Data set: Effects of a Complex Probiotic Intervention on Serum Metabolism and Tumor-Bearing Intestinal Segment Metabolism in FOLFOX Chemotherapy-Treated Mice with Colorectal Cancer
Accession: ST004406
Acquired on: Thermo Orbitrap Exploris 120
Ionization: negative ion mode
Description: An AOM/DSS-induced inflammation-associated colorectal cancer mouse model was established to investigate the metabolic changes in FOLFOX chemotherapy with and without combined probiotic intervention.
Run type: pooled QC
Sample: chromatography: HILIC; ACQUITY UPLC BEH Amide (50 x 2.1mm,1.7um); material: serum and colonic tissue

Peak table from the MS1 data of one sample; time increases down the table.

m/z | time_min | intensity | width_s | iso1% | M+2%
872.672 | 1.14 | 2.8e5 | 6 | - | -
144.969 | 1.14 | 2.5e5 | 15 | - | -
1033.015 | 1.14 | 2.4e5 | 6 | - | -
697.994 | 1.14 | 2.2e5 | 7 | - | -
944.678 | 1.14 | 2.0e5 | 5 | - | -
876.000 | 1.14 | 2.0e5 | 6 | - | -
1013.351 | 1.14 | 1.8e5 | 4 | - | -
499.654 | 1.14 | 1.8e5 | 14 | - | -
800.670 | 1.14 | 1.7e5 | 6 | - | -
943.345 | 1.14 | 1.7e5 | 12 | - | -
464.985 | 1.14 | 1.6e5 | 5 | - | -
676.997 | 1.14 | 1.5e5 | 5 | - | -
1078.014 | 1.14 | 1.5e5 | 5 | - | -
841.332 | 1.14 | 1.4e5 | 6 | - | -
802.669 | 1.15 | 2.1e5 | 7 | - | -
692.668 | 1.15 | 2.1e5 | 8 | - | -
802.001 | 1.15 | 1.8e5 | 14 | - | -
730.000 | 1.15 | 1.5e5 | 13 | - | -
1036.342 | 1.15 | 1.4e5 | 3 | - | -
835.341 | 1.16 | 2.6e5 | 7 | - | -
697.327 | 1.16 | 2.5e5 | 13 | - | -
874.671 | 1.16 | 2.1e5 | 15 | - | -
500.320 | 1.16 | 1.6e5 | 5 | - | -
1032.347 | 1.16 | 1.5e5 | 4 | - | -
840.000 | 1.17 | 5.2e5 | 7 | - | -
1050.014 | 1.17 | 5.1e5 | 7 | - | -
839.334 | 1.17 | 3.4e5 | 14 | - | -
785.000 | 1.17 | 3.1e5 | 14 | - | -
1015.345 | 1.17 | 3.0e5 | 14 | - | -
874.003 | 1.17 | 2.9e5 | 9 | - | -
982.674 | 1.17 | 2.2e5 | 13 | - | -
875.337 | 1.17 | 2.0e5 | 13 | - | -
872.008 | 1.17 | 1.9e5 | 13 | - | -
731.997 | 1.17 | 1.7e5 | 4 | - | -
979.344 | 1.18 | 3.4e5 | 14 | - | -
1049.350 | 1.18 | 2.8e5 | 14 | 42 | -
978.014 | 1.18 | 2.6e5 | 13 | - | -
1017.342 | 1.18 | 2.4e5 | 11 | - | -
244.058 | 1.18 | 2.0e5 | 9 | - | -
783.669 | 1.18 | 2.0e5 | 14 | - | -
1107.015 | 1.18 | 1.6e5 | 5 | - | -
410.085 | 1.19 | 1.1e6 | 6 | 23 | -
369.059 | 1.19 | 8.0e5 | 4 | - | -
329.232 | 1.19 | 6.6e5 | 7 | 23 | -
1051.347 | 1.19 | 4.8e5 | 13 | - | -
945.507 | 1.19 | 4.4e5 | 13 | - | -
245.006 | 1.19 | 3.6e5 | 9 | - | -
783.003 | 1.19 | 2.5e5 | 15 | - | -
1012.261 | 1.19 | 2.1e5 | 11 | - | -
945.259 | 1.19 | 2.1e5 | 9 | - | -
126.987 | 1.19 | 1.8e5 | 5 | - | -
944.261 | 1.19 | 1.8e5 | 13 | - | -
981.011 | 1.19 | 1.6e5 | 7 | - | -
1035.680 | 1.19 | 1.6e5 | 13 | - | -
1076.019 | 1.19 | 1.4e5 | 5 | - | -
243.008 | 1.20 | 9.0e5 | 9 | - | -
837.337 | 1.20 | 5.7e5 | 14 | - | -
279.011 | 1.20 | 5.0e5 | 11 | - | -
240.019 | 1.20 | 3.7e5 | 7 | - | -
277.013 | 1.20 | 3.4e5 | 6 | - | -
982.007 | 1.20 | 3.3e5 | 13 | - | -
1016.677 | 1.20 | 3.3e5 | 13 | - | -
270.074 | 1.20 | 2.5e5 | 6 | - | -
1018.772 | 1.20 | 2.3e5 | 3 | - | -
228.980 | 1.20 | 2.0e5 | 8 | - | -
1034.347 | 1.20 | 1.9e5 | 14 | - | -
1080.016 | 1.20 | 1.8e5 | 13 | - | -
145.002 | 1.20 | 1.7e5 | 9 | - | -
268.918 | 1.20 | 1.6e5 | 5 | - | -
312.225 | 1.20 | 1.4e5 | 4 | - | -
223.996 | 1.21 | 9.7e5 | 7 | - | -
208.001 | 1.21 | 6.2e5 | 7 | - | -
339.208 | 1.21 | 4.6e5 | 15 | - | -
527.321 | 1.21 | 4.0e5 | 5 | - | -
225.993 | 1.21 | 3.8e5 | 7 | - | -
370.230 | 1.21 | 3.7e5 | 15 | - | -
228.977 | 1.21 | 3.5e5 | 8 | - | -
100.012 | 1.21 | 3.2e5 | 8 | - | -
1016.012 | 1.21 | 3.1e5 | 15 | 44 | -
198.026 | 1.21 | 3.0e5 | 6 | - | -
266.921 | 1.21 | 2.7e5 | 5 | - | -
1077.515 | 1.21 | 2.7e5 | 11 | - | -
342.076 | 1.21 | 2.4e5 | 8 | - | -
302.898 | 1.21 | 2.3e5 | 7 | - | -
215.032 | 1.21 | 2.3e5 | 12 | - | -
245.077 | 1.21 | 1.7e5 | 5 | - | -
72.993 | 1.21 | 1.5e5 | 7 | - | -
172.995 | 1.21 | 1.4e5 | 3 | - | -
92.025 | 1.22 | 1.1e6 | 6 | - | -
172.004 | 1.22 | 7.0e5 | 6 | - | -
205.028 | 1.22 | 4.9e5 | 8 | - | -
192.989 | 1.22 | 3.5e5 | 5 | - | -
174.001 | 1.22 | 3.4e5 | 5 | - | -
1106.016 | 1.22 | 2.2e5 | 8 | - | -
351.216 | 1.22 | 1.8e5 | 7 | - | -
838.251 | 1.22 | 1.8e5 | 6 | - | -
250.947 | 1.22 | 1.6e5 | 6 | - | -
261.054 | 1.22 | 1.6e5 | 5 | - | -
1051.682 | 1.22 | 1.6e5 | 14 | - | -
1018.675 | 1.22 | 1.5e5 | 13 | - | -
148.028 | 1.22 | 1.5e5 | 4 | - | -
210.989 | 1.24 | 7.0e5 | 8 | - | -
145.014 | 1.24 | 5.5e5 | 9 | - | -
261.018 | 1.24 | 4.9e5 | 7 | - | -
945.008 | 1.24 | 4.1e5 | 7 | - | -
1014.014 | 1.24 | 2.7e5 | 14 | - | -
387.192 | 1.24 | 2.4e5 | 8 | - | -
166.008 | 1.24 | 2.4e5 | 5 | - | -
193.024 | 1.24 | 1.7e5 | 27 | - | -
1011.762 | 1.24 | 1.6e5 | 11 | 85 | -
617.198 | 1.24 | 1.5e5 | 5 | - | -
259.021 | 1.25 | 1.4e6 | 8 | - | -
144.001 | 1.25 | 9.4e5 | 16 | - | -
83.013 | 1.25 | 4.2e5 | 9 | - | -
943.510 | 1.25 | 3.5e5 | 13 | 145 | -
128.892 | 1.25 | 3.4e5 | 9 | - | -
155.020 | 1.25 | 3.2e5 | 7 | - | -
276.029 | 1.25 | 3.0e5 | 7 | - | -
205.035 | 1.25 | 3.0e5 | 8 | - | -
918.009 | 1.25 | 2.3e5 | 9 | - | -
171.020 | 1.25 | 2.2e5 | 3 | - | -
182.003 | 1.25 | 2.1e5 | 7 | - | -
242.015 | 1.25 | 2.1e5 | 8 | - | -
209.998 | 1.25 | 1.9e5 | 8 | - | -
124.988 | 1.25 | 1.7e5 | 9 | - | -
236.104 | 1.25 | 1.6e5 | 6 | - | -
1052.513 | 1.25 | 1.5e5 | 5 | - | -
135.037 | 1.26 | 1.4e6 | 7 | - | -
199.000 | 1.26 | 4.1e5 | 7 | - | -
1050.683 | 1.26 | 3.5e5 | 13 | - | -
198.017 | 1.26 | 3.2e5 | 30 | - | -
282.085 | 1.26 | 3.0e5 | 4 | - | -
329.151 | 1.26 | 3.0e5 | 9 | - | -
229.008 | 1.26 | 2.6e5 | 8 | - | -
211.108 | 1.26 | 2.5e5 | 9 | - | -
942.515 | 1.26 | 2.3e5 | 13 | - | -
211.000 | 1.26 | 2.2e5 | 27 | - | -
1033.681 | 1.26 | 2.0e5 | 11 | - | -
891.006 | 1.26 | 1.9e5 | 9 | - | -
130.022 | 1.26 | 1.9e5 | 31 | - | -
112.012 | 1.26 | 1.7e5 | 6 | - | -
1048.687 | 1.26 | 1.7e5 | 14 | - | -
1020.008 | 1.26 | 1.7e5 | 8 | - | -
1036.343 | 1.26 | 1.6e5 | 6 | - | -
333.206 | 1.26 | 1.4e5 | 7 | - | -
836.506 | 1.27 | 2.8e5 | 9 | - | -
315.208 | 1.27 | 2.1e5 | 19 | - | -
363.208 | 1.27 | 2.1e5 | 14 | - | -
1078.015 | 1.27 | 2.1e5 | 5 | 94 | -
948.004 | 1.27 | 1.8e5 | 13 | - | -
303.011 | 1.27 | 1.8e5 | 11 | - | -
1035.013 | 1.27 | 1.7e5 | 11 | - | -
983.341 | 1.27 | 1.7e5 | 13 | - | -
802.667 | 1.27 | 1.6e5 | 5 | - | -
1049.019 | 1.27 | 1.5e5 | 5 | - | -
1065.766 | 1.27 | 1.5e5 | 5 | - | -
837.503 | 1.28 | 5.5e5 | 5 | 56 | 40
695.330 | 1.28 | 3.3e5 | 5 | - | -
261.006 | 1.29 | 5.2e5 | 6 | - | -
1053.345 | 1.29 | 3.4e5 | 14 | - | -
944.508 | 1.30 | 4.8e5 | 6 | - | -
946.505 | 1.30 | 2.2e5 | 12 | - | -
1079.514 | 1.30 | 2.0e5 | 5 | 82 | -
1103.520 | 1.30 | 1.5e5 | 5 | 107 | -
341.205 | 1.30 | 1.5e5 | 15 | - | -
317.223 | 1.31 | 3.3e5 | 15 | - | -
223.976 | 1.31 | 3.2e5 | 4 | - | -
167.016 | 1.31 | 2.5e5 | 8 | - | -
1033.013 | 1.31 | 1.8e5 | 5 | - | -
236.092 | 1.32 | 1.4e6 | 3 | - | -
129.996 | 1.32 | 6.0e5 | 2 | - | -
254.069 | 1.32 | 4.2e5 | 7 | - | -
131.071 | 1.32 | 3.9e5 | 3 | - | -
248.092 | 1.32 | 1.5e5 | 3 | - | -
134.001 | 1.32 | 1.5e5 | 5 | - | -
369.227 | 1.34 | 2.0e6 | 6 | - | -
221.029 | 1.34 | 1.6e6 | 5 | - | -
295.049 | 1.34 | 1.2e6 | 2 | - | -
329.189 | 1.34 | 1.2e6 | 3 | - | -
311.023 | 1.34 | 9.6e5 | 2 | - | -
321.093 | 1.34 | 6.6e5 | 2 | - | -
112.895 | 1.34 | 5.8e5 | 5 | - | -
225.006 | 1.34 | 5.6e5 | 3 | - | -
313.131 | 1.34 | 5.5e5 | 2 | - | -
130.889 | 1.34 | 4.7e5 | 3 | - | -
377.256 | 1.34 | 4.3e5 | 5 | - | -
267.072 | 1.34 | 3.9e5 | 9 | - | -
146.866 | 1.34 | 3.7e5 | 5 | - | -
282.085 | 1.34 | 3.6e5 | 3 | - | -
163.840 | 1.34 | 3.5e5 | 15 | - | -
597.302 | 1.34 | 3.4e5 | 3 | - | -
155.910 | 1.34 | 3.3e5 | 13 | - | -
261.054 | 1.34 | 3.2e5 | 3 | - | -
309.206 | 1.34 | 2.4e5 | 9 | - | -
768.524 | 1.34 | 2.0e5 | 7 | - | -
441.239 | 1.34 | 2.0e5 | 8 | - | -
606.295 | 1.34 | 2.0e5 | 3 | - | -
240.063 | 1.34 | 1.7e5 | 3 | - | -
367.210 | 1.34 | 1.6e5 | 14 | - | -
162.842 | 1.34 | 1.6e5 | 11 | - | -
257.067 | 1.34 | 1.5e5 | 11 | - | -
353.232 | 1.35 | 2.0e6 | 5 | 20 | -
136.891 | 1.35 | 1.9e6 | 14 | - | -
208.028 | 1.35 | 1.7e6 | 6 | - | -
556.302 | 1.35 | 1.0e6 | 5 | 32 | -
189.003 | 1.35 | 9.5e5 | 9 | - | -
147.029 | 1.35 | 9.4e5 | 34 | - | -
792.528 | 1.35 | 9.0e5 | 6 | 45 | -
794.544 | 1.35 | 8.7e5 | 6 | 43 | -
295.111 | 1.35 | 7.2e5 | 3 | - | -
418.225 | 1.35 | 6.7e5 | 4 | - | -
96.922 | 1.35 | 6.6e5 | 7 | - | -
286.924 | 1.35 | 6.6e5 | 5 | - | -
476.276 | 1.35 | 6.3e5 | 18 | - | -
340.079 | 1.35 | 6.3e5 | 7 | - | -
140.986 | 1.35 | 6.1e5 | 13 | - | -
844.560 | 1.35 | 6.1e5 | 6 | 56 | 42
288.921 | 1.35 | 6.0e5 | 5 | - | -
304.895 | 1.35 | 5.7e5 | 5 | - | -
820.559 | 1.35 | 5.3e5 | 8 | - | -
75.008 | 1.35 | 5.3e5 | 26 | - | -
416.227 | 1.35 | 5.3e5 | 4 | - | -
554.287 | 1.35 | 4.9e5 | 5 | - | -
818.538 | 1.35 | 4.8e5 | 6 | 62 | -
182.929 | 1.35 | 4.8e5 | 13 | - | -
161.008 | 1.35 | 4.4e5 | 7 | - | -
276.028 | 1.35 | 4.1e5 | 19 | - | -
183.015 | 1.35 | 3.9e5 | 34 | - | -
507.290 | 1.35 | 3.8e5 | 7 | - | -
817.533 | 1.35 | 3.6e5 | 7 | - | -
722.510 | 1.35 | 3.6e5 | 13 | - | -
218.081 | 1.35 | 3.4e5 | 3 | - | -
497.286 | 1.35 | 3.1e5 | 15 | - | -
132.900 | 1.35 | 3.0e5 | 12 | - | -
324.038 | 1.35 | 3.0e5 | 5 | - | -
300.073 | 1.35 | 2.9e5 | 14 | - | -
610.229 | 1.35 | 2.8e5 | 5 | - | -
157.908 | 1.35 | 2.7e5 | 13 | - | -
329.084 | 1.35 | 2.6e5 | 5 | - | -
240.019 | 1.35 | 2.5e5 | 6 | - | -
842.543 | 1.35 | 2.5e5 | 7 | - | -
244.022 | 1.35 | 2.4e5 | 11 | - | -
166.860 | 1.35 | 2.3e5 | 4 | - | -
144.869 | 1.35 | 2.3e5 | 3 | - | -
656.368 | 1.35 | 2.3e5 | 9 | - | -
320.869 | 1.35 | 2.2e5 | 3 | - | -
152.883 | 1.35 | 2.1e5 | 10 | - | -
626.204 | 1.35 | 1.9e5 | 3 | - | -
318.872 | 1.35 | 1.8e5 | 3 | - | -
603.207 | 1.35 | 1.7e5 | 3 | - | -
164.839 | 1.35 | 1.5e5 | 7 | - | -
306.057 | 1.36 | 1.9e6 | 7 | 13 | -
137.035 | 1.36 | 7.6e5 | 5 | - | -
135.970 | 1.36 | 6.8e5 | 19 | - | -
586.230 | 1.36 | 5.9e5 | 5 | 29 | -
199.037 | 1.36 | 4.6e5 | 6 | - | -
315.001 | 1.36 | 4.6e5 | 7 | - | -
591.266 | 1.36 | 4.1e5 | 7 | - | -
432.222 | 1.36 | 3.9e5 | 7 | - | -
160.040 | 1.36 | 3.8e5 | 4 | - | -
413.055 | 1.36 | 3.4e5 | 7 | - | -
822.564 | 1.36 | 2.7e5 | 7 | - | -
96.969 | 1.36 | 2.5e5 | 23 | - | -
843.548 | 1.36 | 2.5e5 | 8 | - | -
137.891 | 1.36 | 2.3e5 | 11 | - | -
201.034 | 1.36 | 1.7e5 | 5 | - | -
156.066 | 1.36 | 1.5e5 | 30 | - | -
766.511 | 1.36 | 1.5e5 | 5 | - | -
180.077 | 1.36 | 1.4e5 | 23 | - | -
130.957 | 1.36 | 1.4e5 | 16 | - | -
588.215 | 1.37 | 1.5e6 | 4 | 33 | 52
137.024 | 1.37 | 1.5e6 | 5 | - | -
517.281 | 1.37 | 6.0e5 | 5 | 35 | -
578.244 | 1.37 | 5.2e5 | 5 | 34 | -
629.223 | 1.37 | 2.1e5 | 5 | - | -
498.289 | 1.37 | 1.9e5 | 13 | - | -
782.212 | 1.37 | 1.9e5 | 3 | - | -
616.203 | 1.37 | 1.5e5 | 3 | - | -
766.237 | 1.37 | 1.4e5 | 3 | - | -
288.618 | 1.38 | 1.9e6 | 4 | 35 | -
137.986 | 1.38 | 1.6e6 | 17 | - | -
253.092 | 1.38 | 1.3e6 | 7 | 13 | -
206.081 | 1.38 | 8.1e5 | 4 | - | -
599.260 | 1.38 | 7.6e5 | 4 | 28 | -
135.894 | 1.38 | 7.4e5 | 14 | - | -
98.027 | 1.38 | 6.7e5 | 3 | - | -
615.234 | 1.38 | 5.7e5 | 4 | 25 | -
154.036 | 1.38 | 5.4e5 | 31 | - | -
821.564 | 1.38 | 3.1e5 | 13 | - | -
613.249 | 1.38 | 2.5e5 | 6 | - | -
248.972 | 1.38 | 1.7e5 | 37 | - | -
871.579 | 1.38 | 1.7e5 | 9 | - | -
600.226 | 1.38 | 1.5e5 | 3 | - | -
720.296 | 1.38 | 1.4e5 | 4 | - | -
119.946 | 1.39 | 1.9e6 | 19 | - | -
506.287 | 1.39 | 1.3e6 | 8 | - | -
471.240 | 1.39 | 1.2e6 | 7 | 29 | -
328.096 | 1.39 | 5.5e5 | 4 | 37 | -
116.972 | 1.39 | 5.2e5 | 23 | - | -
295.608 | 1.39 | 4.4e5 | 4 | - | -
189.112 | 1.39 | 3.1e5 | 4 | - | -
82.954 | 1.39 | 1.9e5 | 32 | - | -
230.023 | 1.39 | 1.8e5 | 27 | - | -
193.071 | 1.39 | 1.7e5 | 13 | - | -
79.957 | 1.40 | 1.2e6 | 35 | - | -
135.920 | 1.40 | 8.5e5 | 19 | - | -
570.225 | 1.40 | 4.8e5 | 5 | 28 | -
586.199 | 1.40 | 3.7e5 | 5 | - | -
98.020 | 1.40 | 3.3e5 | 6 | - | -
226.017 | 1.40 | 2.4e5 | 7 | - | -
287.054 | 1.40 | 2.3e5 | 5 | - | -
194.056 | 1.40 | 2.2e5 | 38 | - | -
597.244 | 1.40 | 1.6e5 | 3 | - | -
393.194 | 1.40 | 1.5e5 | 9 | - | -
251.078 | 1.41 | 1.3e6 | 6 | 13 | -
156.004 | 1.41 | 3.9e5 | 35 | - | -
504.271 | 1.41 | 3.7e5 | 14 | 34 | -
261.133 | 1.41 | 2.3e5 | 7 | - | -
118.969 | 1.41 | 1.9e5 | 22 | - | -
173.885 | 1.41 | 1.8e5 | 11 | - | -
177.905 | 1.41 | 1.6e5 | 13 | - | -
209.948 | 1.42 | 1.4e6 | 15 | 13 | -
551.267 | 1.42 | 3.4e5 | 7 | - | -
137.917 | 1.42 | 3.1e5 | 15 | - | -
98.020 | 1.42 | 2.8e5 | 9 | - | -
153.981 | 1.42 | 1.8e5 | 32 | - | -
267.080 | 1.42 | 1.6e5 | 7 | - | -
840.575 | 1.42 | 1.4e5 | 13 | - | -
117.928 | 1.44 | 2.5e5 | 21 | - | -
99.021 | 1.44 | 1.6e5 | 9 | - | -
307.263 | 1.44 | 1.6e5 | 27 | - | -
766.540 | 1.44 | 1.5e5 | 7 | - | -
356.217 | 1.44 | 1.4e5 | 3 | - | -
391.284 | 1.44 | 1.4e5 | 17 | - | -
165.019 | 1.45 | 9.1e5 | 8 | - | -
164.021 | 1.45 | 8.8e5 | 4 | - | -
259.042 | 1.45 | 6.7e5 | 4 | - | -
129.055 | 1.45 | 5.5e5 | 21 | - | -
121.029 | 1.45 | 4.2e5 | 33 | - | -
510.251 | 1.45 | 3.9e5 | 5 | 35 | -
188.035 | 1.45 | 3.8e5 | 5 | - | -
686.315 | 1.45 | 2.6e5 | 3 | - | -
412.090 | 1.45 | 1.9e5 | 3 | - | -
120.020 | 1.45 | 1.6e5 | 26 | - | -
266.993 | 1.46 | 1.4e6 | 5 | 10 | -
282.967 | 1.46 | 1.0e6 | 5 | - | -
220.031 | 1.46 | 7.4e5 | 5 | - | -
195.010 | 1.46 | 7.3e5 | 5 | - | -
97.004 | 1.46 | 7.2e5 | 8 | - | -
114.030 | 1.46 | 7.2e5 | 6 | - | -
158.033 | 1.46 | 3.3e5 | 5 | - | -
140.010 | 1.46 | 2.4e5 | 6 | - | -
340.926 | 1.46 | 1.7e5 | 4 | - | -
309.279 | 1.46 | 1.7e5 | 32 | - | -
367.944 | 1.46 | 1.6e5 | 4 | - | -
116.928 | 1.47 | 1.7e6 | 24 | - | -
287.610 | 1.47 | 9.2e5 | 5 | 38 | -
112.985 | 1.47 | 8.4e5 | 70 | - | -
88.004 | 1.47 | 5.5e5 | 33 | - | -
357.997 | 1.47 | 4.1e5 | 6 | - | -
214.995 | 1.47 | 4.1e5 | 5 | - | -
339.057 | 1.47 | 3.9e5 | 5 | - | -
174.022 | 1.47 | 2.7e5 | 6 | - | -
373.971 | 1.47 | 2.6e5 | 5 | - | -
171.888 | 1.47 | 2.3e5 | 14 | - | -
239.039 | 1.47 | 1.9e5 | 5 | - | -
230.968 | 1.47 | 1.7e5 | 5 | - | -
359.993 | 1.47 | 1.7e5 | 9 | - | -
301.129 | 1.47 | 1.5e5 | 5 | - | -
237.054 | 1.48 | 1.4e6 | 5 | - | -
94.980 | 1.48 | 6.9e5 | 33 | - | -
102.019 | 1.48 | 6.2e5 | 32 | - | -
480.272 | 1.48 | 2.4e5 | 11 | - | -
197.012 | 1.48 | 2.2e5 | 11 | - | -
385.016 | 1.48 | 1.8e5 | 6 | - | -
279.147 | 1.48 | 1.7e5 | 7 | - | -
400.989 | 1.48 | 1.6e5 | 4 | - | -
88.012 | 1.48 | 1.5e5 | 23 | - | -
181.050 | 1.49 | 9.3e5 | 5 | - | -
121.943 | 1.49 | 6.9e5 | 20 | - | -
192.066 | 1.49 | 5.7e5 | 4 | - | -
164.057 | 1.49 | 2.5e5 | 5 | - | -
478.256 | 1.49 | 2.2e5 | 8 | - | -
211.946 | 1.49 | 2.1e5 | 14 | - | -
816.574 | 1.49 | 1.7e5 | 15 | - | -
163.039 | 1.49 | 1.6e5 | 17 | - | -
190.035 | 1.50 | 1.2e6 | 33 | 8 | -
114.019 | 1.50 | 4.7e5 | 34 | - | -
315.123 | 1.50 | 4.3e5 | 5 | - | -
322.116 | 1.50 | 3.7e5 | 7 | 42 | -
371.242 | 1.50 | 3.3e5 | 6 | - | -
198.907 | 1.50 | 1.9e5 | 16 | - | -
162.939 | 1.51 | 5.1e5 | 20 | - | -
162.042 | 1.51 | 4.3e5 | 7 | - | -
325.183 | 1.51 | 4.2e5 | 32 | - | -
112.015 | 1.51 | 1.9e5 | 33 | - | -
98.030 | 1.51 | 1.6e5 | 4 | - | -
107.050 | 1.52 | 2.3e5 | 5 | - | -
257.042 | 1.52 | 2.2e5 | 10 | - | -
99.021 | 1.52 | 1.9e5 | 5 | - | -
